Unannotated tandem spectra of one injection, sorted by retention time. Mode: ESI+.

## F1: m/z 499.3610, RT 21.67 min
(167.9591 78) (180.0600 56) (203.0810 59) (236.0250 37) (259.1060 88) (316.3030 46) (331.2180 92) (353.2650 47) (375.3350 64) (411.2191 193) (438.3040 34) (442.1870 63) (450.9870 49) (461.3030 37) (470.2350 222) (471.0470 61) (480.3320 45) (481.3961 1000) (482.2780 420) (495.6740 52)

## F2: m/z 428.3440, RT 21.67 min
(144.1491 1000) (145.0601 85) (162.1320 109) (200.1611 203) (201.1331 30) (218.1031 42) (340.3401 29) (341.2241 527) (342.2451 124) (383.4141 20) (384.3170 418) (385.3130 120)

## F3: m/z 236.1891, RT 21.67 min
(75.0000 310) (82.8821 130) (84.0760 77) (85.1020 198) (87.0190 354) (101.8780 25) (103.0480 283) (105.0351 163) (113.1000 40) (119.0850 45) (130.1161 133) (131.0791 1000) (132.1111 42) (144.0720 437) (159.1451 367) (159.9030 32) (162.0261 140) (163.9671 37) (166.9500 26) (175.1291 57) (176.9581 53) (180.0951 24) (188.1611 57) (203.1110 25) (218.1831 166) (218.8520 47)

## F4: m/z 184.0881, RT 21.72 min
(59.9671 186) (71.0281 37) (86.0551 1000) (87.0080 20) (104.0540 38) (125.0021 233) (166.0421 67)

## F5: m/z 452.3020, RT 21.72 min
(144.1091 1000) (145.0541 63) (162.1161 103) (200.0860 254) (200.9280 33) (218.1580 60) (283.1620 31) (365.2821 522) (366.2941 125) (406.7610 37) (408.3651 506) (409.3190 195)

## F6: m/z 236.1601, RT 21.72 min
(74.0720 49) (74.9181 406) (84.9290 141) (87.0161 838) (103.0410 193) (105.0560 175) (112.8640 95) (129.1170 47) (131.0241 1000) (131.9510 68) (135.0550 33) (144.0781 355) (144.8690 44) (158.9680 153) (162.0510 194) (180.1110 34) (218.0590 125) (219.0680 54)

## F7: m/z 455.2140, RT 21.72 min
(146.9741 725) (235.0711 24) (309.2681 1000) (310.2541 240) (331.1900 548) (332.3161 77) (411.2191 345) (412.1400 110) (436.1051 25)

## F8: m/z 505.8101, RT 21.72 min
(157.0760 55) (159.0660 50) (175.0801 152) (221.1920 73) (233.2170 132) (239.1370 51) (256.9840 60) (273.0640 40) (279.1270 135) (293.7190 60) (337.1901 125) (349.0341 59) (355.1571 100) (365.4040 51) (371.2470 53) (372.1250 91) (401.1300 38) (402.1651 38) (440.4411 236) (449.5511 222) (459.1990 46) (467.6590 120) (468.9781 50) (476.8540 38) (482.1811 44) (496.4431 230) (497.4621 1000) (498.1140 203)

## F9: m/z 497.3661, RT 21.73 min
(233.1651 81) (265.0000 51) (279.0970 66) (299.0520 85) (327.2391 139) (329.4060 48) (348.1180 75) (350.9970 70) (353.2420 57) (355.0320 133) (371.1411 191) (372.1811 91) (383.1450 122) (386.1871 91) (398.1480 55) (399.3810 64) (408.2920 84) (423.1161 60) (427.4540 80) (453.1730 88) (466.1571 96) (467.0930 107) (469.0430 88) (470.1681 58) (478.2631 1000) (479.2191 699) (488.2131 88) (491.7540 52)

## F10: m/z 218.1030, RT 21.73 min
(121.0360 39) (133.0920 24) (133.9711 47) (136.0830 82) (138.0400 56) (144.0460 148) (145.0200 39) (147.1761 55) (148.0370 37) (155.9681 26) (158.9670 39) (161.1000 108) (162.0861 140) (163.0781 44) (164.1100 102) (166.1390 61) (172.0591 1000) (173.0091 155) (175.0690 47) (176.1760 38) (177.0711 98) (188.0850 62) (189.1001 89) (190.0871 488) (190.9781 97) (199.1230 42) (200.0731 160) (204.0771 37)

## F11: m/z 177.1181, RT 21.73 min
(106.0510 91) (106.8610 45) (121.0191 270) (131.0981 56) (132.1740 299) (134.0971 263) (135.1721 504) (136.1370 62) (148.0400 1000) (149.0741 376) (149.9290 44) (159.0971 479) (163.0381 186)

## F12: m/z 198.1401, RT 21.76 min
(68.0181 151) (70.0211 418) (81.0091 146) (82.0131 206) (82.9670 250) (107.0840 192) (110.1061 211) (110.9680 248) (124.0251 160) (126.0590 241) (129.1170 505) (133.1391 171) (136.0061 147) (137.0751 262) (138.0920 161) (144.1261 154) (150.1041 263) (152.0021 161) (154.0661 1000) (155.0820 179) (161.9341 130) (167.9661 332) (169.0460 453) (170.0751 241) (171.0150 273) (179.0550 189) (180.1131 503) (181.9671 144)

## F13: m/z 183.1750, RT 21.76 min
(70.0191 96) (86.0451 30) (127.0631 219) (138.1341 966) (155.1411 1000) (156.0900 104)

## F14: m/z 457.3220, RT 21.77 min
(271.3040 21) (275.2320 25) (287.1990 23) (303.3111 27) (331.1740 37) (353.2200 48) (359.2801 26) (369.1721 21) (371.2831 51) (421.3210 118) (438.2321 66) (439.3511 1000) (440.3091 120)

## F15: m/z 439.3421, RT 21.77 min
(155.0571 51) (183.0971 62) (189.1610 37) (201.1421 36) (203.2511 32) (211.1170 44) (215.2430 52) (228.2691 38) (241.1301 35) (253.1610 49) (255.2090 76) (257.0940 63) (269.2070 240) (269.9720 41) (281.2531 36) (283.3031 36) (293.1971 47) (297.1041 52) (299.2910 59) (319.2201 36) (323.2121 84) (335.2631 79) (341.2570 75) (352.1131 36) (353.3230 267) (403.2900 169) (421.3231 1000) (422.2920 145)

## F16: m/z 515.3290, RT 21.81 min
(179.9030 36) (291.3220 79) (303.1700 51) (320.0480 40) (331.2020 136) (332.3740 39) (340.2340 46) (342.8881 107) (371.8980 91) (375.1030 36) (381.7170 52) (398.3480 45) (399.2680 51) (414.2650 43) (440.4470 35) (457.3000 36) (458.6920 186) (459.8390 75) (469.3130 60) (470.1090 54) (485.3071 63) (487.1750 63) (489.9970 43) (495.2190 41) (496.1820 72) (497.2701 1000) (498.3641 287) (506.0041 107)

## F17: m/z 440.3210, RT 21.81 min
(144.1141 1000) (145.0981 111) (149.1030 30) (158.0171 162) (159.0791 22) (162.1451 102) (176.0751 49) (177.1161 22) (185.1031 30) (200.1931 296) (201.2041 44) (205.1640 37) (218.2150 100) (223.1621 29) (243.1941 26) (257.2271 25) (353.2791 440) (354.2041 146) (355.2391 25) (365.2581 28) (394.1611 36) (396.3411 517) (397.3260 153) (403.2450 33) (412.3831 28) (421.3521 249) (422.3320 174) (423.3080 59)

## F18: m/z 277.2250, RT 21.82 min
(93.0231 154) (95.0811 145) (107.1361 153) (121.1481 196) (135.1031 438) (147.1270 176) (149.1381 500) (161.0871 344) (163.1881 346) (165.1191 296) (171.1201 150) (173.1931 124) (175.0860 219) (177.1011 167) (179.2011 435) (185.1231 113) (193.1691 172) (195.1410 117) (207.1571 385) (217.1631 149) (221.1441 414) (231.1291 338) (235.2231 194) (241.2221 630) (242.3041 115) (249.1281 185) (259.2040 1000) (260.1121 112)

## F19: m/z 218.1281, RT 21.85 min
(133.9930 31) (135.1771 23) (136.0500 75) (138.0671 69) (144.1321 135) (145.1370 40) (147.0981 71) (148.0421 34) (158.8891 37) (160.0960 46) (161.0931 66) (162.1081 132) (164.0951 71) (166.0221 64) (172.0461 1000) (172.9760 159) (175.1741 77) (176.0241 55) (177.1090 111) (189.0841 119) (190.1021 544) (191.0671 106) (199.0781 70) (200.0511 224) (201.0460 50) (202.0931 24) (203.0141 27) (204.0980 37)

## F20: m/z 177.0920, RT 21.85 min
(88.8891 113) (107.0091 176) (108.1150 115) (111.0730 48) (113.1360 67) (131.0451 156) (132.0910 230) (134.0931 544) (134.9390 128) (136.0871 107) (146.1400 80) (147.0860 71) (148.0681 1000) (148.9570 331) (158.9571 245) (161.0130 96) (162.0881 321) (162.9840 423) (172.8010 57)

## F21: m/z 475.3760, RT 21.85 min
(183.1070 55) (211.2181 60) (253.1170 28) (257.2081 44) (269.1370 74) (275.1601 56) (287.1031 36) (293.2150 46) (329.2881 30) (337.1950 36) (341.2440 47) (353.2921 65) (354.2530 28) (371.3600 64) (372.1991 32) (377.2600 27) (389.3000 336) (390.3470 69) (403.4030 52) (421.3971 344) (422.3351 76) (438.7211 31) (439.4131 1000) (440.4160 275) (441.3141 34) (456.3170 40) (457.2971 908) (458.3430 200)

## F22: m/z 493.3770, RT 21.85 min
(417.3911 20) (421.2751 43) (439.3290 109) (457.3541 124) (474.3981 59) (475.3541 1000) (476.3491 37)

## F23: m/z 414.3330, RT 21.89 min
(130.1081 107) (158.0311 1000) (159.0211 39) (176.1241 240) (294.2780 30) (368.3060 44) (386.2830 69) (396.2291 43) (397.2461 24)

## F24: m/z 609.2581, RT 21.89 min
(477.2180 30) (478.2061 26) (491.2610 20) (492.2001 16) (519.1860 24) (531.2161 38) (536.2451 108) (537.2420 97) (538.2151 22) (549.2241 131) (550.2411 673) (551.2100 365) (552.1440 48) (591.2570 213) (592.2291 124) (594.2261 24) (595.1830 17) (609.2571 1000)

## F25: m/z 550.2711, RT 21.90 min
(476.1541 47) (477.2261 556) (478.2350 208) (490.1811 107) (491.2231 1000) (492.2320 354) (493.2050 38) (504.1581 21) (505.2701 216) (506.2361 134) (507.1690 49) (521.2220 34) (532.2861 32) (535.2021 341) (536.2141 126) (537.1130 21)

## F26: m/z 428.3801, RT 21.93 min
(144.1061 1000) (145.0950 62) (162.1161 97) (200.1801 223) (201.1640 27) (218.1441 41) (341.2751 449) (342.2511 87) (384.3840 425) (385.3361 113)

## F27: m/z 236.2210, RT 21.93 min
(74.9811 398) (83.1161 50) (84.0710 65) (85.0301 332) (87.0391 435) (93.0030 107) (101.1290 62) (103.0360 212) (104.0110 25) (105.0041 164) (113.1391 48) (119.0860 63) (131.0771 1000) (132.0520 70) (144.1111 553) (145.0851 82) (159.0571 137) (162.1060 192) (190.1810 65) (218.1211 245) (219.0341 57)

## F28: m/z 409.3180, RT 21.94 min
(116.0690 64) (135.0730 45) (142.1090 60) (153.1001 222) (219.1770 143) (237.2230 156) (313.2080 143) (318.7591 1000) (319.7491 213) (325.2380 51) (336.0370 54) (338.8911 118) (341.2411 59) (352.9450 117) (364.2070 82) (377.2230 84) (379.0981 55) (390.1430 52) (391.3791 201) (392.4650 55)

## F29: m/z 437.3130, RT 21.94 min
(199.1000 67) (203.1360 60) (209.2461 63) (210.1850 83) (227.1940 66) (228.0820 57) (234.9871 71) (239.0640 194) (251.1760 47) (279.1711 142) (283.1481 53) (297.1721 1000) (315.2110 68) (322.2390 133) (323.3000 220) (333.3000 50) (340.1620 86) (355.1331 127) (363.3130 61) (367.1351 51) (374.9050 46) (379.2710 55) (392.2060 61) (393.0930 51) (409.1340 95) (418.4571 320) (419.3081 619) (421.8430 53)

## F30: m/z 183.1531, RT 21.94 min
(70.0640 41) (86.0670 26) (127.0721 146) (138.1501 972) (139.1511 88) (155.1421 1000) (156.1250 89)

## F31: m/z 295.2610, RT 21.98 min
(107.1221 104) (123.1400 89) (133.1581 177) (143.1460 67) (145.1431 245) (147.0671 232) (157.1080 147) (159.0770 244) (161.1451 213) (171.1241 237) (173.2240 212) (175.1950 79) (185.1321 913) (187.1090 294) (189.1451 60) (197.0791 68) (199.1270 1000) (201.1541 195) (211.2171 312) (213.2210 490) (215.1941 169) (225.2191 400) (227.2141 145) (239.1941 867) (240.0691 98) (253.1851 511) (267.2751 167) (280.1011 64)

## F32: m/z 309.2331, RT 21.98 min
(105.0610 110) (119.0441 117) (131.0980 110) (133.0921 208) (145.1691 341) (147.0440 264) (157.0720 226) (159.0901 397) (161.1870 190) (163.1340 110) (171.0171 161) (173.1641 156) (175.0401 233) (183.1961 135) (185.1711 569) (187.1201 373) (199.1611 942) (201.1211 509) (211.2161 115) (213.1821 842) (215.1941 232) (225.1701 320) (227.1531 293) (239.1761 623) (241.1431 161) (253.1891 1000) (267.1311 388) (281.1680 289)

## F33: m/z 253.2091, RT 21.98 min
(93.0221 55) (107.0450 96) (121.0671 64) (123.1391 61) (131.1531 146) (133.1220 73) (135.1750 97) (143.1280 342) (145.0951 352) (147.0951 67) (155.1081 114) (157.1350 589) (159.0391 567) (161.0831 48) (169.0420 71) (171.0831 739) (172.0261 48) (173.1310 150) (183.1621 333) (185.1771 210) (197.1551 1000) (198.1451 74) (211.0791 311) (212.2361 61) (224.1290 91) (225.1331 195) (237.2301 154) (238.1971 99)

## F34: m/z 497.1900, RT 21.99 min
(165.0721 380) (177.1881 294) (199.2501 289) (209.1711 397) (221.2391 620) (229.7961 473) (243.2091 297) (245.7331 442) (251.7371 439) (253.0811 113) (265.1991 209) (267.7601 1000) (271.1301 84) (289.7570 730) (295.7991 167) (309.2650 126) (311.7791 410) (333.7991 162) (341.1391 103) (353.2031 141) (385.1721 141) (397.1831 91) (429.1690 298) (430.4451 83) (452.8621 353) (473.1901 173) (474.9160 508) (488.4101 506)

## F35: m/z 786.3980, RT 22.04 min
(235.1481 120) (253.0700 75) (265.1940 41) (279.0510 113) (297.3481 55) (299.1511 40) (307.1100 88) (309.2691 86) (323.1691 217) (367.1091 125) (385.2111 79) (386.3841 45) (399.2400 40) (411.1591 36) (429.2261 102) (439.0621 49) (455.2401 62) (461.0950 49) (473.0970 37) (505.2111 73) (517.2341 34) (549.3860 62) (579.1260 44) (593.5311 45) (723.3600 47) (768.6470 55) (769.3940 1000) (770.3290 311)

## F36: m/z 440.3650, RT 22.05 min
(144.0971 1000) (145.0401 48) (157.9160 33) (159.0270 46) (162.0321 125) (191.1771 32) (200.1081 187) (201.1321 54) (205.0741 22) (218.0710 55) (223.1000 33) (294.9810 21) (353.2570 332) (354.3321 122) (392.2431 25) (396.3521 445) (397.2291 128) (421.5170 30) (422.4781 38) (423.1870 22)

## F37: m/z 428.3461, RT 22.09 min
(144.1161 1000) (145.1021 121) (162.1201 99) (163.0731 21) (200.0821 235) (201.0551 23) (218.1961 53) (341.2361 519) (342.2361 99) (384.3760 420) (385.3531 143)

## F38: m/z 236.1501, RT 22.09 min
(73.1000 120) (75.0180 236) (82.9430 47) (84.0880 86) (85.0400 159) (87.0520 402) (89.0310 33) (101.0060 109) (102.9930 152) (105.1401 216) (131.0640 1000) (144.1231 683) (159.1270 186) (161.9551 163) (218.0911 226) (218.8301 37)

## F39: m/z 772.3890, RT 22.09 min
(265.2090 44) (309.2020 26) (353.1761 31) (385.2061 33) (397.2680 101) (573.2360 52) (605.2710 36) (712.4140 21) (737.2520 29) (755.3691 1000) (756.3331 532)

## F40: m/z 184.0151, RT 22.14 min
(59.9711 153) (71.0620 21) (86.1101 1000) (125.0281 273) (166.0340 53)

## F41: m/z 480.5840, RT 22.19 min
(144.1351 1000) (145.1451 61) (162.1211 131) (200.1571 373) (201.1521 35) (218.1560 65) (393.2731 772) (394.2621 183) (436.3951 938) (437.3410 289)

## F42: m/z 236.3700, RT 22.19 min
(73.0471 48) (75.0011 403) (83.1031 41) (84.0881 39) (85.0471 238) (87.0391 437) (93.0171 86) (101.0821 67) (103.0491 125) (105.0601 126) (113.1021 32) (119.0880 22) (129.0711 39) (130.1581 53) (131.0820 1000) (132.0531 41) (144.1091 532) (145.1370 30) (159.0891 209) (162.1161 183) (190.0920 31) (192.1630 26) (218.1711 244) (219.0341 22)

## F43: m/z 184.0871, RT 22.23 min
(60.0850 192) (71.0480 61) (86.0911 1000) (125.0001 316) (166.0351 33)

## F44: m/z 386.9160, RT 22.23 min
(121.0221 148) (133.0031 77) (146.9430 21) (150.9520 28) (163.0590 25) (165.0931 194) (166.0651 43) (177.0850 120) (195.1760 37) (199.2480 77) (199.9391 33) (208.0861 75) (209.1450 42) (235.1410 33) (243.2091 176) (244.3080 85) (259.0140 22) (268.3300 22) (271.8741 39) (282.2100 20) (287.8111 39) (341.0920 53) (344.0871 37) (364.8191 173) (371.1421 24) (378.3101 1000) (379.1800 131)

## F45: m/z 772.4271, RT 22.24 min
(221.0650 41) (253.1040 36) (255.0750 43) (279.3330 61) (341.4100 59) (342.2440 54) (343.0311 64) (349.9800 29) (369.4040 95) (377.2670 44) (441.2690 34) (485.2680 102) (536.3141 78) (543.3270 53) (561.2150 44) (623.5190 71) (624.4010 49) (668.2010 34) (712.4141 98) (737.4941 157) (755.3260 1000) (756.3251 844) (757.1061 145)

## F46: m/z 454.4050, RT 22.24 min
(144.1141 1000) (145.1691 83) (162.0431 109) (200.1811 337) (218.1240 47) (367.2991 544) (368.2910 153) (410.3610 665) (411.3320 223)

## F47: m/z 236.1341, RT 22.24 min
(74.9241 296) (84.9040 190) (89.0190 46) (95.0490 73) (105.0210 109) (129.0680 64) (129.9500 57) (131.1511 1000) (132.0880 53) (158.9921 129) (162.1540 296)

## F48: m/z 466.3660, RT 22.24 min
(144.1401 1000) (145.0270 38) (162.0050 104) (177.0580 43) (186.1521 232) (200.1611 312) (201.1970 41) (219.1481 28) (221.0641 53) (265.2860 27) (283.1390 98) (327.1111 136) (339.2900 37) (378.2520 26) (379.2800 672) (380.2411 126) (421.2321 26) (422.3631 684) (423.4921 246) (438.3260 199) (439.3690 46) (447.9050 41) (449.2581 24) (452.1250 42)

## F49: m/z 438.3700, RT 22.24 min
(133.8790 150) (163.0901 403) (166.1390 236) (175.0800 327) (188.9840 251) (217.0770 180) (246.1480 260) (248.1010 141) (253.9970 354) (263.1741 389) (271.2470 473) (337.3770 146) (355.8971 183) (377.9020 540) (379.4040 319) (401.2100 195) (410.7751 1000) (418.9520 309) (436.3970 314)

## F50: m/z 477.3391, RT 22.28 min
(423.3600 114) (424.2521 27) (441.3260 210) (442.2401 28) (458.6951 46) (459.3430 1000) (460.3740 112)

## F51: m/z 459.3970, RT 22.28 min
(155.0840 23) (177.1740 27) (183.1360 59) (189.2071 25) (211.1621 40) (227.1760 25) (255.2620 52) (257.2780 23) (271.2331 65) (273.2861 21) (275.1841 51) (299.2030 27) (301.2710 31) (337.2991 38) (343.3360 59) (355.2891 166) (356.2590 33) (361.3011 22) (367.2610 32) (373.3260 212) (374.3170 87) (381.2791 28) (405.3351 59) (423.3481 640) (424.3270 162) (440.7301 27) (441.3721 1000) (442.3510 225)

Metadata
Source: Trichophyton erinacei
Mass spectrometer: Orbitrap Fusion
Sample: material: culture broth extract; medium: Sabouraud dextrose broth; strain: IMI 101051; extract: HP-20 resin, acetone eluate
Title: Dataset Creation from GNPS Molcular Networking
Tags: Hedgehog, Trichophyton, Benzylpenicillin
